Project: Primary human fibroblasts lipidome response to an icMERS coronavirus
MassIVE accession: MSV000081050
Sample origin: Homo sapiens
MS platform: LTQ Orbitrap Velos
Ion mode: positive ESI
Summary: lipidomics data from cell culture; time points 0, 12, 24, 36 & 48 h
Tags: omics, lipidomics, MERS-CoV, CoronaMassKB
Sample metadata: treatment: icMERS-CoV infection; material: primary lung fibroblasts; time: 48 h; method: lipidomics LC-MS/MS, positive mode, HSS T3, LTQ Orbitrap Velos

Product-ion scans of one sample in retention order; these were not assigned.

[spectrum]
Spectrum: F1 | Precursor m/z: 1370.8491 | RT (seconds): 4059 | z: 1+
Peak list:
1354.453,537; 1353.742,1000; 1312.440,381; 1300.232,465
1297.794,352; 1287.137,426; 1284.316,693; 1100.636,450
1046.243,348; 1008.228,330

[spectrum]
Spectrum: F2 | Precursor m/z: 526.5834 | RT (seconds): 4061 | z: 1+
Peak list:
508.885,28; 507.834,1000

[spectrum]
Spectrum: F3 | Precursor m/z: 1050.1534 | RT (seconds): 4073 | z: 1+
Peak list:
526.584,495; 525.581,1000; 524.577,500; 297.335,20
296.332,24; 268.300,26

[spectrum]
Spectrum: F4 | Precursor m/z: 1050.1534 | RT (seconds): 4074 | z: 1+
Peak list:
526.641,463; 525.687,1000; 524.742,536

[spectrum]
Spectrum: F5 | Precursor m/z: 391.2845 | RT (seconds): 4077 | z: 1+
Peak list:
373.382,24; 279.158,877; 261.038,154; 166.983,226
148.968,1000; 113.051,245; 71.046,114

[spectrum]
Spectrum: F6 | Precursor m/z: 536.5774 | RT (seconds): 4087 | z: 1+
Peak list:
528.188,28; 520.458,123; 519.826,190; 519.050,1000
507.696,26; 504.239,82; 503.207,322; 299.185,56
282.163,34; 281.097,133

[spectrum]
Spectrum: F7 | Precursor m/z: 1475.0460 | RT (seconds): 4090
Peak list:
1457.389,545; 1259.402,473; 1194.296,435; 900.719,532
899.661,778; 881.637,610; 872.622,832; 871.549,726
854.777,1000; 752.689,763

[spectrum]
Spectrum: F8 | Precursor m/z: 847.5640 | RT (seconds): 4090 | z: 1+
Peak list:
788.570,149; 664.573,101; 614.624,188; 522.839,153
522.340,113; 521.838,244; 492.300,88; 184.074,1000
146.982,168; 104.107,101

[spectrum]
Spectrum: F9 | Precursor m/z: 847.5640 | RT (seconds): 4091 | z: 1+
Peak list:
839.354,418; 838.723,392; 838.101,481; 818.242,210
788.689,1000; 787.826,345; 662.797,396; 632.756,306
491.599,859; 473.552,419

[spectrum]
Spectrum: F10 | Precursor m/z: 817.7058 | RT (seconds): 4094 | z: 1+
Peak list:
799.922,245; 799.153,31; 186.042,85; 185.027,236
184.048,1000

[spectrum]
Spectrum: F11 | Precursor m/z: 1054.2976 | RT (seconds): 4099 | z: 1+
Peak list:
359.029,515; 356.071,466; 355.071,1000; 341.019,433
299.062,748; 285.010,433; 281.052,766; 225.044,594
221.085,860; 149.045,748

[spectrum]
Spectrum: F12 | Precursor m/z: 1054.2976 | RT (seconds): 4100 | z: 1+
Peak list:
415.037,330; 359.029,542; 355.071,1000; 341.018,467
299.062,660; 285.010,361; 281.052,635; 225.044,506
221.085,749; 149.045,571

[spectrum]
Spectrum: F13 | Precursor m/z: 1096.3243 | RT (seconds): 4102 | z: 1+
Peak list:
1080.178,644; 1079.169,1000; 1036.452,177; 1035.447,341
1034.528,281; 1010.161,188; 840.102,195; 795.174,282
538.634,173; 521.445,240

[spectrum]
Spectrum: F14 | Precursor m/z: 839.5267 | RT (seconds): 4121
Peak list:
780.618,1000; 779.615,592; 778.608,44; 656.627,695
655.621,590; 654.616,109; 184.074,107; 146.982,154

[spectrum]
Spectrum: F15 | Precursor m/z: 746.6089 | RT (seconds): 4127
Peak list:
729.789,25; 728.880,108; 727.872,31; 605.669,471
184.003,1000

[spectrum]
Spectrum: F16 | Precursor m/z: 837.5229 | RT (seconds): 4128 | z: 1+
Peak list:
778.609,428; 654.617,1000; 632.636,23; 340.005,41
184.074,35; 146.982,102; 95.085,25

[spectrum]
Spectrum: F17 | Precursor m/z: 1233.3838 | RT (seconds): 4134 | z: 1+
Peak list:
1217.236,867; 1216.215,1000; 1204.129,329; 979.145,794
816.864,339; 613.537,290; 609.587,318; 602.382,344
599.640,387; 511.257,263

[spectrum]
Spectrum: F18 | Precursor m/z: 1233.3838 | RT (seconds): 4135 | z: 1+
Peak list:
1216.137,614; 1215.188,737; 1201.181,987; 1197.472,620
1173.380,838; 1146.271,666; 723.740,614; 627.685,1000
459.299,743; 371.245,765

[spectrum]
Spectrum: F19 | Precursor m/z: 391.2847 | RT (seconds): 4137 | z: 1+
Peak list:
373.355,36; 279.158,972; 261.109,132; 166.988,253
148.996,1000; 113.066,321; 71.101,101

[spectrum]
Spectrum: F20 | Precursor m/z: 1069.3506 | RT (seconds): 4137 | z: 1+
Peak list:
299.062,366; 281.052,375; 239.095,390; 226.044,176
225.044,851; 222.085,234; 221.085,1000; 207.033,144
167.056,142; 149.045,576

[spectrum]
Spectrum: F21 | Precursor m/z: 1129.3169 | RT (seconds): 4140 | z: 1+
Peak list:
359.029,618; 355.071,880; 341.018,591; 299.062,703
285.010,478; 281.052,707; 239.095,390; 225.044,770
221.085,1000; 149.045,823

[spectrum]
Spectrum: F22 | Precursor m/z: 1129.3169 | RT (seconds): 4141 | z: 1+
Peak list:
359.029,607; 355.071,341; 341.018,536; 299.062,692
285.010,654; 281.052,732; 239.095,325; 225.043,833
221.085,818; 149.045,1000

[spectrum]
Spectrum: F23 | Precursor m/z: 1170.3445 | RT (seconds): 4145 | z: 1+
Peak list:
1153.283,1000; 1135.808,357; 1112.305,346; 1111.331,332
981.095,280; 974.014,268; 919.706,602; 835.956,359
656.052,256; 532.529,369

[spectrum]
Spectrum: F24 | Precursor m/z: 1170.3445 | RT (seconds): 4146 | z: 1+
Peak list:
1153.130,444; 1152.262,1000; 1087.078,278; 1054.051,234
934.144,309; 809.786,603; 777.741,273; 767.617,276
563.159,394; 532.548,232

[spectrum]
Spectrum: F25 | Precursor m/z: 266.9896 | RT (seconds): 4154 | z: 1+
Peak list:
250.199,164; 249.269,1000; 231.239,307; 225.102,227
221.219,130; 207.205,170; 206.193,113; 169.214,189
147.155,116; 123.025,136

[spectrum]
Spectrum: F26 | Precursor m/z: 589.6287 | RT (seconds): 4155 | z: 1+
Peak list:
572.773,83; 571.724,1000; 553.658,55; 543.705,128
519.677,85; 505.684,80; 449.703,61; 193.125,79
179.225,74; 151.110,138

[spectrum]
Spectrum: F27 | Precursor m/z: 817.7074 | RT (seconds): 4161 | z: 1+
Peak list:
799.862,247; 799.133,21; 185.997,74; 185.002,252
184.032,1000

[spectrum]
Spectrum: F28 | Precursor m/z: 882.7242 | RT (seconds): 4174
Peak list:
865.925,1000; 865.006,409; 823.725,226; 822.659,346
741.706,337; 609.633,212; 597.683,197; 563.605,844
561.587,450; 537.663,211

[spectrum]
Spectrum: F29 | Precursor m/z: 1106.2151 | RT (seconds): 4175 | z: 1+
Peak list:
555.617,46; 554.616,417; 553.613,1000; 552.610,629
535.603,22; 297.336,39; 296.332,62

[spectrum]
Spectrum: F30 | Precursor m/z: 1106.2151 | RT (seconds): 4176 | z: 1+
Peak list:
554.470,271; 553.723,1000; 553.049,953
